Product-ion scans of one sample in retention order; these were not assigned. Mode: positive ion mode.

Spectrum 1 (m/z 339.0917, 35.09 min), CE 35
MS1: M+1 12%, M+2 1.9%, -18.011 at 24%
MID-SIZE PEAKS: m/z 289.1432, 284.2410, 233.1788
BIG PEAKS: m/z 331.2230, 330.0160, 323.1379, 322.1725, 321.2006, 310.0925, 295.9017, 294.2866, 279.0540, 261.9761, 209.9742, 204.1821, 203.1476, 177.9920, 177.0868

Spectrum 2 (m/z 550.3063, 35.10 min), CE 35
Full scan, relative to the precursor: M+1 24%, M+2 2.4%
SMALL PEAKS: m/z 327.1779, 283.2654, 177.1358
BIG PEAKS: m/z 371.1703

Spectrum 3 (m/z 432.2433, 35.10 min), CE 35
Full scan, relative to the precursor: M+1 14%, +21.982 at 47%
SMALL PEAKS: m/z 414.2106, 147.0608, 132.9914
BIG PEAKS: m/z 253.0869

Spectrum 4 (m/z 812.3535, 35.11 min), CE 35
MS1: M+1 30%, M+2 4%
MID-SIZE PEAKS: m/z 700.1077, 614.4622, 370.4260
BIG PEAKS: m/z 794.1955, 768.1631, 687.1197, 680.1899, 673.2156, 648.9343, 388.2883, 347.9911, 344.1237, 298.0967, 295.9094

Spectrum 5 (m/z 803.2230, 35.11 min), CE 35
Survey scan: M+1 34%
SMALL PEAKS: m/z 785.2136, 670.5364, 641.7637, 623.0704, 607.2642, 605.4026, 593.1420, 463.4668, 460.2299, 425.3668, 383.0356, 359.0106, 329.1976
MID-SIZE PEAKS: m/z 671.4326, 461.1675
BIG PEAKS: m/z 641.0120, 479.2424, 317.1548

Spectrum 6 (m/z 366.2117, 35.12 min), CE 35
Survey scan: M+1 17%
SMALL PEAKS: m/z 339.0484, 296.0146, 284.2126, 280.9562, 247.2222, 233.2758, 205.2306, 188.8075, 167.8629, 134.0217
MID-SIZE PEAKS: m/z 350.1095, 348.1629, 335.1987, 332.0534, 331.3129, 314.2257, 313.3260
BIG PEAKS: m/z 349.2427

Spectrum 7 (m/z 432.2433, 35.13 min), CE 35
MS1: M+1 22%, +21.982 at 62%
SMALL PEAKS: m/z 414.2477, 147.0752, 133.0527
BIG PEAKS: m/z 253.1097

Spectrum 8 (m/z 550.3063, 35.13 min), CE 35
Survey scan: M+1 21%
SMALL PEAKS: m/z 532.8112, 177.1034
MID-SIZE PEAKS: m/z 375.1790, 372.2112
BIG PEAKS: m/z 371.2336

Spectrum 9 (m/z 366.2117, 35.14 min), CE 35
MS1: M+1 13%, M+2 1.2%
SMALL PEAKS: m/z 339.1824, 336.2859, 319.3354, 296.3174, 273.2831, 266.8589, 245.2072, 237.0461, 192.8917, 128.0411
MID-SIZE PEAKS: m/z 357.9268, 350.0801, 335.2883, 332.2281, 271.2268, 134.1060
BIG PEAKS: m/z 349.1700, 314.0013

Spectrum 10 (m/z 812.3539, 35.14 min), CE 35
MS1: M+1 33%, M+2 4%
MID-SIZE PEAKS: m/z 768.2990, 606.3132, 501.3979, 438.3583, 383.2686, 326.2613, 244.9297
BIG PEAKS: m/z 795.3091, 786.5980, 759.2231, 733.1486, 681.1436, 627.3714, 489.2415, 429.4446, 412.9593

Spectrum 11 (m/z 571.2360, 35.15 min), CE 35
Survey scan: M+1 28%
SMALL PEAKS: m/z 543.4564, 540.9197, 527.3244, 504.0473, 483.2911, 471.0431, 423.2109, 392.1743, 390.3111
MID-SIZE PEAKS: m/z 552.2615, 535.2391, 526.3077, 481.0886, 440.1093, 407.1440, 385.8571
BIG PEAKS: m/z 553.2429, 409.2394

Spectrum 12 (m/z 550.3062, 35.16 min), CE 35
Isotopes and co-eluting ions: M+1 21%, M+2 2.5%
SMALL PEAKS: m/z 532.7054, 375.3083, 177.1451
MID-SIZE PEAKS: m/z 372.3062
BIG PEAKS: m/z 371.1877

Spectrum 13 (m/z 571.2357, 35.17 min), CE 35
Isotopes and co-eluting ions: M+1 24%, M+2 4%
SMALL PEAKS: m/z 527.1562, 509.2792, 483.0281, 437.4139, 425.2968, 423.4659, 408.1222, 387.1843, 334.9896, 322.2167, 213.2571
MID-SIZE PEAKS: m/z 553.2609, 552.3188, 508.2133, 421.1767, 391.2000, 368.7056
BIG PEAKS: m/z 409.1969

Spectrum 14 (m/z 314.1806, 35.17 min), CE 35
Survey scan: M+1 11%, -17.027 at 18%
BIG PEAKS: m/z 297.0883

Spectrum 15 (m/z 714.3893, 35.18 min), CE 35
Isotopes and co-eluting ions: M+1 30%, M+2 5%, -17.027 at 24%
MID-SIZE PEAKS: m/z 689.4917, 632.4355, 582.2078, 567.1965, 300.0866, 245.2372
BIG PEAKS: m/z 696.3054, 660.3640, 613.5687, 551.8646, 534.4798, 509.3851, 455.1923, 345.9954, 323.1880, 321.9989, 321.1651, 283.1263

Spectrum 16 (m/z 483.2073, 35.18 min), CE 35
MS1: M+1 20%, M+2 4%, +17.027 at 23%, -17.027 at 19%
SMALL PEAKS: m/z 447.1993, 429.1706, 321.1659, 308.7648, 303.1490, 147.0424
MID-SIZE PEAKS: m/z 399.2514
BIG PEAKS: m/z 465.2351

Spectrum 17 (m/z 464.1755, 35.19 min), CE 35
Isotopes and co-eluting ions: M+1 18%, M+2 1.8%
SMALL PEAKS: m/z 446.6939, 428.9943, 356.1740, 302.3772, 288.1364, 284.8614, 270.9301, 266.7317, 252.7793, 176.8473, 159.0410
MID-SIZE PEAKS: m/z 320.2307, 302.9812, 163.0564, 144.9642
BIG PEAKS: m/z 339.0699, 338.3947, 320.8741

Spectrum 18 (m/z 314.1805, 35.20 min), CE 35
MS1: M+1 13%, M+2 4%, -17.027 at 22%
BIG PEAKS: m/z 297.1024

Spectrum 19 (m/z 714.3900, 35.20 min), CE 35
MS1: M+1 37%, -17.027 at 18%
MID-SIZE PEAKS: m/z 677.9345, 654.0750, 585.1826, 538.3689, 534.1099, 528.3279, 491.2217, 435.4443, 390.4727, 363.2560, 311.1109, 283.2265, 276.8142, 202.9133
BIG PEAKS: m/z 696.1254, 346.1863, 323.2423, 322.1430

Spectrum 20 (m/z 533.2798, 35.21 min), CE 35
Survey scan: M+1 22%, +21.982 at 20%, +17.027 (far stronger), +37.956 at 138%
MID-SIZE PEAKS: m/z 523.8587, 500.7986, 490.4267, 488.2678, 419.3291, 400.9800, 386.9563, 371.4454, 370.2307, 319.7277, 266.9104, 255.8563, 238.8251
BIG PEAKS: m/z 524.6110, 515.2841, 505.1429, 389.4601, 386.3161

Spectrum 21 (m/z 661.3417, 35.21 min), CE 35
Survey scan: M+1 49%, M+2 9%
SMALL PEAKS: m/z 653.5714, 651.8663, 571.2195, 512.3569, 487.2057, 476.7957, 474.3248, 397.3886, 363.2153, 357.8418
MID-SIZE PEAKS: m/z 552.6923, 545.5317, 499.0060, 431.8288, 380.2859, 337.4084
BIG PEAKS: m/z 643.2458, 440.3790

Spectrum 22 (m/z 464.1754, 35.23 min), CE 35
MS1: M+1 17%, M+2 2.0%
SMALL PEAKS: m/z 446.6565, 445.7676, 428.8874, 428.1907, 288.0745, 270.9416, 270.2670, 266.8059, 252.9333, 176.8381, 159.0416
MID-SIZE PEAKS: m/z 356.0881, 302.9856, 163.0072, 145.0036
BIG PEAKS: m/z 338.8015, 320.9610, 320.2206

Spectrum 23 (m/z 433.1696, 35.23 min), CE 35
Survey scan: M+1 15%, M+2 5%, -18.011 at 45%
SMALL PEAKS: m/z 414.3933, 397.3759, 387.3822, 375.0491, 326.6678, 288.7918, 271.1934, 267.1305, 230.9459, 184.9875, 173.1861, 167.0824, 147.1020, 139.0147, 132.9123
MID-SIZE PEAKS: m/z 415.2207, 254.1220
BIG PEAKS: m/z 253.1272

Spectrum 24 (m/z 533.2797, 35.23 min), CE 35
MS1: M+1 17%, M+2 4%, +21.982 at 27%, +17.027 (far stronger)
MID-SIZE PEAKS: m/z 516.2773, 498.2751, 497.2828, 471.3246, 467.8033, 457.2020, 417.3060, 408.3473, 371.2393, 364.0973, 337.2621, 208.9742
BIG PEAKS: m/z 524.5034, 523.7366, 515.3065, 495.5240, 433.6512, 412.1693

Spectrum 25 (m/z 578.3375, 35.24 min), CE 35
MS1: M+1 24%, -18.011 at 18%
SMALL PEAKS: m/z 353.0750, 327.2214, 283.1829, 265.1328, 220.9698, 177.0708
BIG PEAKS: m/z 371.2701

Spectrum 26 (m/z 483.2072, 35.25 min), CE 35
SMALL PEAKS: m/z 447.2928, 429.0730, 338.8265, 308.7710, 147.1401
MID-SIZE PEAKS: m/z 399.2267, 320.8323
BIG PEAKS: m/z 465.1992

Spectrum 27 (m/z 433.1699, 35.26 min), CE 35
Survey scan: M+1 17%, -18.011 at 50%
SMALL PEAKS: m/z 420.4383, 414.4256, 397.0089, 389.2126, 326.8965, 277.1572, 271.0818, 267.1066, 259.0420, 184.7923, 172.9737, 167.1134, 157.1351, 132.9673
MID-SIZE PEAKS: m/z 415.2833, 254.2021
BIG PEAKS: m/z 253.0753

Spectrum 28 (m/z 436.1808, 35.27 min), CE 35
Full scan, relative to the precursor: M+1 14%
SMALL PEAKS: m/z 413.1282, 388.3848, 368.1410, 355.2867, 350.2872, 307.1469, 303.1496, 277.1104, 253.8610, 128.9774
MID-SIZE PEAKS: m/z 418.3340, 417.4648, 400.9749, 400.2724, 391.0229, 255.2993
BIG PEAKS: m/z 392.2706, 275.1466

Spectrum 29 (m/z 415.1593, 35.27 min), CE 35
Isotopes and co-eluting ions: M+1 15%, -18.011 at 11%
MID-SIZE PEAKS: m/z 405.8500, 387.0819, 385.3584, 349.2143, 327.0302, 325.1663, 313.0794, 299.2782, 275.2849, 252.8988, 229.0490, 227.0872, 211.1445, 161.0007, 159.1095, 132.9735
BIG PEAKS: m/z 397.3308, 379.3312

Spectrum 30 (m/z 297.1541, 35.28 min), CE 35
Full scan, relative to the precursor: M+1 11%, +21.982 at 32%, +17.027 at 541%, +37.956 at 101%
SMALL PEAKS: m/z 282.2170, 280.1331, 253.0724, 207.0539, 195.0833, 131.0819, 88.9632
MID-SIZE PEAKS: m/z 234.9888, 209.0182, 176.9731, 175.0455, 163.0611, 146.9656, 132.9268
BIG PEAKS: m/z 279.0028, 251.0166, 190.9747, 102.9232

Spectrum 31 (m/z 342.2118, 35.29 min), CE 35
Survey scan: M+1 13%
SMALL PEAKS: m/z 279.0967
BIG PEAKS: m/z 297.0660

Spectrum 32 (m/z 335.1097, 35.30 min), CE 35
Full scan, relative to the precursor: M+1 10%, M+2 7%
SMALL PEAKS: m/z 299.1479, 298.2016, 289.7993, 285.1993, 276.0402, 273.7992, 271.8810, 270.0453, 233.2427, 188.0497, 172.0330, 171.0959
MID-SIZE PEAKS: m/z 318.3555, 316.0594, 289.1617, 204.1705
BIG PEAKS: m/z 317.1377, 277.0813

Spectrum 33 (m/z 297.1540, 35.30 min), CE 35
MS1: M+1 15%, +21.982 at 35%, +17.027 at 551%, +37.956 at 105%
SMALL PEAKS: m/z 253.0631, 221.0975, 206.9518, 195.1345, 175.0140, 164.9651, 130.9911, 118.9956
MID-SIZE PEAKS: m/z 235.1157, 209.0782, 177.0264, 163.1256, 147.0031, 133.1097
BIG PEAKS: m/z 279.0238, 251.0240, 190.9298, 102.9662

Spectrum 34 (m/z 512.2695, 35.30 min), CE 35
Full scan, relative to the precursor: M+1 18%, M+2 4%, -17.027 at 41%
SMALL PEAKS: m/z 362.2471, 331.0997, 284.8393, 231.1169
MID-SIZE PEAKS: m/z 495.4053, 494.2578, 485.0369, 475.9244, 392.2805, 391.1005, 351.1715, 344.1135, 337.3321, 333.2343, 332.1632, 314.9780
BIG PEAKS: m/z 350.2637, 349.3425

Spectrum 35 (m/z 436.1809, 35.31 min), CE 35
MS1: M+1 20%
SMALL PEAKS: m/z 426.7255, 370.0230, 314.2690, 256.0630, 244.2678, 194.9792
MID-SIZE PEAKS: m/z 402.3705, 400.1300, 390.4361, 385.4064, 303.0049, 262.0480, 252.2081, 238.8153, 190.9250
BIG PEAKS: m/z 418.3901, 392.0142, 275.2092

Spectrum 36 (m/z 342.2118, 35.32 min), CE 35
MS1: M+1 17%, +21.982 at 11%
SMALL PEAKS: m/z 279.1733
BIG PEAKS: m/z 297.0588

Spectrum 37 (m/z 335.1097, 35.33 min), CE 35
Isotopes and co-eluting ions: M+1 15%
SMALL PEAKS: m/z 289.2744, 287.2693, 273.2358, 269.7462, 245.1542, 218.1129, 205.1594, 177.1004, 172.1538, 147.0932
MID-SIZE PEAKS: m/z 317.9996, 316.3501, 299.1508, 291.2069, 233.1237, 204.1765
BIG PEAKS: m/z 317.0652, 277.1275

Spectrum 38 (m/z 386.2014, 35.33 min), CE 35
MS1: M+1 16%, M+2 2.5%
SMALL PEAKS: m/z 358.2647, 344.0696, 342.2358, 335.1234, 285.7469, 226.1524
MID-SIZE PEAKS: m/z 370.4529
BIG PEAKS: m/z 371.2332

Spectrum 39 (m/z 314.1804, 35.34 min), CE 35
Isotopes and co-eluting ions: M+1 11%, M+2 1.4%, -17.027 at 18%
SMALL PEAKS: m/z 300.2215, 287.1731, 279.2541, 274.1832, 273.3004, 271.2459
BIG PEAKS: m/z 297.9984

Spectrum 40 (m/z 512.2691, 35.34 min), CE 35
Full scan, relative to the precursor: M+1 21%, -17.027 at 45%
MID-SIZE PEAKS: m/z 503.6520, 502.7758, 495.3254, 471.8434, 468.0432, 448.0125, 428.7507, 380.4007, 351.1193, 346.1363, 338.1935, 294.2534, 253.2980, 245.2086, 205.1373
BIG PEAKS: m/z 494.2969, 350.2223, 349.3165

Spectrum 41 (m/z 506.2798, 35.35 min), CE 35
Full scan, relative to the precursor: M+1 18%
SMALL PEAKS: m/z 488.3247, 209.0994
MID-SIZE PEAKS: m/z 253.1681
BIG PEAKS: m/z 327.1218

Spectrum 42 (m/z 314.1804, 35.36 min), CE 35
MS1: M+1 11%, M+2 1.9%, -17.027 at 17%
SMALL PEAKS: m/z 300.0920, 283.0007, 273.3051, 194.0913
MID-SIZE PEAKS: m/z 297.3061
BIG PEAKS: m/z 298.1422

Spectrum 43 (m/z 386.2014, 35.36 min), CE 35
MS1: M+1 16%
SMALL PEAKS: m/z 361.3179, 335.2285, 225.9507
BIG PEAKS: m/z 371.2486

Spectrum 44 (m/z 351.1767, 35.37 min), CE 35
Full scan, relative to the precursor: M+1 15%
SMALL PEAKS: m/z 323.0764, 320.9199, 293.2283, 292.1787, 249.0367, 214.1557
MID-SIZE PEAKS: m/z 333.1909
BIG PEAKS: m/z 266.0305, 248.1395

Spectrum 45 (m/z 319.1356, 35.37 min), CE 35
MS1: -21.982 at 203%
SMALL PEAKS: m/z 301.0162, 284.1754, 277.1142, 156.0230
BIG PEAKS: m/z 261.1402

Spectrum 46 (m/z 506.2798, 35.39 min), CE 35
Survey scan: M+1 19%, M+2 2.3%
SMALL PEAKS: m/z 488.3275, 253.1735
BIG PEAKS: m/z 327.1612

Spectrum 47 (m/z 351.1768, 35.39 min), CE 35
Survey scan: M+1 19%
SMALL PEAKS: m/z 292.1074, 214.1908
MID-SIZE PEAKS: m/z 333.1564, 248.1504
BIG PEAKS: m/z 266.1302

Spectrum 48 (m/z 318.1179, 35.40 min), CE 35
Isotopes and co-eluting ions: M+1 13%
SMALL PEAKS: m/z 303.2527, 290.1314, 282.1048, 272.0646, 110.0372
MID-SIZE PEAKS: m/z 138.9981, 138.0364
BIG PEAKS: m/z 261.1373, 156.0869

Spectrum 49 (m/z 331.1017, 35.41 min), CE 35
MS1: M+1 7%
SMALL PEAKS: m/z 315.3306, 299.2038, 296.1417, 289.2316, 286.9241, 285.2224, 274.9567, 259.2249, 247.0371, 176.8268, 172.8493
MID-SIZE PEAKS: m/z 295.1771, 277.0742, 264.9960
BIG PEAKS: m/z 313.0487, 235.1119, 211.0854, 169.0801

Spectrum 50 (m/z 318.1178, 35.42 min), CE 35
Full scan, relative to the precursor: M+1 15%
SMALL PEAKS: m/z 299.2556, 290.2783, 272.0183, 180.0285, 125.9343
MID-SIZE PEAKS: m/z 300.9048, 300.1677, 138.9534
BIG PEAKS: m/z 261.1966, 156.0697

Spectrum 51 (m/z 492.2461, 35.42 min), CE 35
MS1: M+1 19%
MID-SIZE PEAKS: m/z 482.8162, 475.1066, 416.9702, 412.9545, 399.9748, 378.4085, 372.1653, 335.1247, 330.1314, 277.3252, 244.1452
BIG PEAKS: m/z 474.0904, 456.8102, 438.9536, 363.0347, 345.2970, 327.2691, 295.1821

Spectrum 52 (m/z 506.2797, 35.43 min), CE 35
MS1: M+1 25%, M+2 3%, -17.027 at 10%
SMALL PEAKS: m/z 490.2105, 489.3087, 345.2535, 254.1085, 253.1640, 210.0624
BIG PEAKS: m/z 328.2020, 327.1515

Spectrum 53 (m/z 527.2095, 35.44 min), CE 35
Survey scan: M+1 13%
MID-SIZE PEAKS: m/z 518.2670, 510.2003, 505.4434, 492.0988, 490.2114, 482.7022, 455.1222, 404.3878, 398.2605, 389.2052, 347.1607, 333.0626, 323.0614, 269.0649
BIG PEAKS: m/z 509.3892, 508.3776, 365.0673, 351.1708

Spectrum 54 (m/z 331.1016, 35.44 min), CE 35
SMALL PEAKS: m/z 313.9250, 301.2945, 287.2291, 247.1772, 177.0704
MID-SIZE PEAKS: m/z 315.1335, 295.0085, 284.7798, 276.9933, 271.2771, 265.0899, 259.2344, 242.1448, 229.2625
BIG PEAKS: m/z 313.1458, 235.1406, 211.0514, 169.0202

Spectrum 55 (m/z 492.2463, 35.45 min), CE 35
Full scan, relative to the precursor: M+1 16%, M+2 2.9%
SMALL PEAKS: m/z 418.0231, 361.0945
MID-SIZE PEAKS: m/z 483.3316, 475.0069, 452.2213, 433.2202, 360.1814, 327.3110, 303.1613, 189.0558
BIG PEAKS: m/z 474.1492, 457.0141, 456.2559, 439.2679, 362.9914, 345.1899, 295.0334, 277.0683

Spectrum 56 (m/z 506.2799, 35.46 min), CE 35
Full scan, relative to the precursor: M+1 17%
SMALL PEAKS: m/z 489.3446, 345.2699, 254.2141
BIG PEAKS: m/z 328.1442, 327.1535

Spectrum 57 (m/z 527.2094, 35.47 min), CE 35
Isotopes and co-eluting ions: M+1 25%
SMALL PEAKS: m/z 509.8772, 467.1783, 394.1899
MID-SIZE PEAKS: m/z 511.8447, 491.2416, 443.1059, 440.1911, 406.0796, 377.6805, 364.3155, 361.2036, 358.9596, 346.9832, 299.1302, 229.2094
BIG PEAKS: m/z 509.1832, 508.5200, 365.2157

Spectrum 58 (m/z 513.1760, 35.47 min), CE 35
SMALL PEAKS: m/z 496.1880, 477.4079, 476.8007, 469.1777, 451.2313, 416.3124, 381.1822, 337.3198, 335.2129, 333.0649, 313.1944, 263.0368
MID-SIZE PEAKS: m/z 351.2602, 349.2144
BIG PEAKS: m/z 495.1892, 350.2515

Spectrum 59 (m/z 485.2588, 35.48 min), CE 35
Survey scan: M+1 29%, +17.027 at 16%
SMALL PEAKS: m/z 288.3422
MID-SIZE PEAKS: m/z 474.6833, 468.9532, 468.2070, 450.0957, 412.7428, 400.9938, 398.2547, 385.3962, 356.2080, 353.1185, 333.1118, 323.1915, 236.2293, 191.2157
BIG PEAKS: m/z 467.2428, 441.0291, 309.1153

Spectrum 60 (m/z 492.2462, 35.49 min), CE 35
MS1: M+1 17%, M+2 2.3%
SMALL PEAKS: m/z 447.2938, 418.1260
MID-SIZE PEAKS: m/z 458.3148, 449.3870, 448.0436, 446.4286, 443.2279, 439.3216, 371.9834, 364.0417, 346.2873, 331.3471, 295.1641, 277.2466
BIG PEAKS: m/z 475.1931, 439.9585, 296.0728, 278.0411

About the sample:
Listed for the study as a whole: Petroselinum crispum, blank sample
Mass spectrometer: LTQ-FT (Thermo Fisher Scientific)
Sample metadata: tissue: shoot; treatment: greenhouse grown; organism: Petroselinum crispum; cultivar: Paramount
Data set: LC-MS analysis of parsley
